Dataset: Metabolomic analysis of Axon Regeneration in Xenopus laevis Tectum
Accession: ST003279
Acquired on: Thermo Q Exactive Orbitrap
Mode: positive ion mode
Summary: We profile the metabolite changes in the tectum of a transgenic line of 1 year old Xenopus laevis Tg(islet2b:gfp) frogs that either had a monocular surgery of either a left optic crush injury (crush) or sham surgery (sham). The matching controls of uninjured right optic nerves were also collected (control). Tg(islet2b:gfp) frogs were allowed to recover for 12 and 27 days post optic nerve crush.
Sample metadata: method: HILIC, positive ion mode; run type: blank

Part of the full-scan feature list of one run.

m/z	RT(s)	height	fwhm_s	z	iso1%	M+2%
320.288	230	5.4e4	4	-	-	-
296.293	230	5.3e4	3	-	-	-
210.159	230	5.0e4	5	-	-	-
312.288	230	4.9e4	4	-	-	-
318.278	230	4.6e4	4	-	-	-
331.207	230	4.5e4	7	-	-	-
270.278	230	4.4e4	4	-	-	-
242.283	230	4.3e4	4	-	-	-
255.155	230	4.3e4	4	-	-	-
148.096	230	4.3e4	4	-	-	-
132.101	230	4.3e4	4	-	-	-
105.042	231	4.3e5	3	-	-	-
328.231	231	8.7e4	4	-	-	-
372.257	231	8.6e4	3	1	9	-
378.196	231	8.5e4	4	-	-	-
79.990	231	7.3e4	4	-	-	-
416.283	231	6.2e4	3	-	-	-
349.182	231	5.9e4	4	1	17	-
393.208	231	5.0e4	4	-	-	-
516.387	231	5.0e4	3	1	34	-
460.309	231	4.7e4	3	-	-	-
284.336	232	4.6e4	3	-	-	-
88.112	236	4.5e5	4	-	-	-
75.100	236	4.4e5	4	-	-	-
87.092	236	4.1e5	4	1	5	-
95.060	236	3.8e5	5	1	5	-
102.128	236	3.5e5	6	1	6	-
85.076	236	1.5e5	4	-	-	-
99.092	236	1.3e5	4	-	-	-
101.107	236	9.0e4	5	-	-	-
90.092	236	6.8e4	6	-	-	-
87.056	236	6.7e4	4	-	-	-
337.145	237	5.0e5	4	1	21	-
105.042	237	3.2e5	4	1	5	-
168.125	237	2.3e5	4	1	9	36
254.159	237	1.6e5	4	1	10	-
212.151	237	1.5e5	4	-	-	-
176.139	237	1.3e5	4	-	-	-
168.112	237	1.3e5	4	-	-	-
160.133	237	1.2e5	4	-	-	-
182.128	237	1.1e5	4	-	-	-
250.200	237	9.9e4	6	1	12	-
141.102	237	9.0e4	4	-	-	-
296.242	237	8.0e4	6	1	15	-
130.122	237	7.4e4	4	-	-	-
202.179	237	6.9e4	4	-	-	-
109.076	237	5.6e4	4	-	-	-
179.034	237	5.6e4	4	-	-	-
284.322	237	5.1e4	5	-	-	-
214.149	237	5.0e4	4	-	-	-
159.112	237	4.9e4	4	-	-	-
278.231	237	4.5e4	6	-	-	-
152.106	237	4.3e4	4	-	-	-
396.207	237	4.3e4	6	1	22	-
315.263	237	4.3e4	5	-	-	-
146.980	237	4.2e4	4	-	-	-
144.982	238	9.3e4	4	-	-	-
88.112	243	2.5e5	3	1	6	-
87.092	243	2.4e5	3	-	-	-
85.076	243	1.2e5	3	-	-	-
105.110	243	1.1e5	3	-	-	-
99.092	243	9.2e4	3	-	-	-
101.107	243	4.5e4	3	-	-	-
139.122	244	3.8e5	3	-	-	-
212.151	244	3.1e5	3	-	-	-
300.325	244	2.6e5	3	1	20	-
160.133	244	2.5e5	3	-	-	-
146.117	244	2.3e5	3	-	-	-
118.086	244	2.3e5	3	-	-	-
176.139	244	2.0e5	3	-	-	-
170.123	244	1.8e5	3	-	-	-
282.314	244	1.8e5	3	1	20	13
167.154	244	1.5e5	3	1	8	-
155.117	244	1.5e5	3	-	-	-
127.123	244	1.4e5	3	-	-	-
360.361	244	1.4e5	3	1	30	-
263.088	244	1.1e5	3	1	19	-
195.148	244	1.1e5	3	-	-	-
179.035	244	1.0e5	3	-	-	-
214.149	244	9.7e4	3	-	-	-
166.122	244	9.5e4	3	-	-	-
218.185	244	8.1e4	3	-	-	-
285.289	244	7.9e4	3	-	-	-
233.200	244	7.7e4	3	-	-	-
217.104	244	7.3e4	3	-	-	-
228.268	244	7.1e4	3	-	-	-
305.156	244	6.7e4	3	-	-	-
118.125	244	6.7e4	2	-	-	-
126.110	244	6.5e4	3	-	-	-
203.175	244	6.4e4	3	-	-	-
261.130	244	6.2e4	3	-	-	-
313.197	244	6.1e4	3	-	-	-
162.008	244	5.9e4	3	-	-	-
346.309	244	5.9e4	3	-	-	-
117.019	244	5.3e4	2	-	-	-
116.143	244	4.9e4	3	-	-	-
152.106	244	4.4e4	45	-	-	-
181.033	244	4.2e4	3	-	-	-
102.055	246	3.4e5	3	-	-	-
129.102	249	4.3e5	4	-	-	-
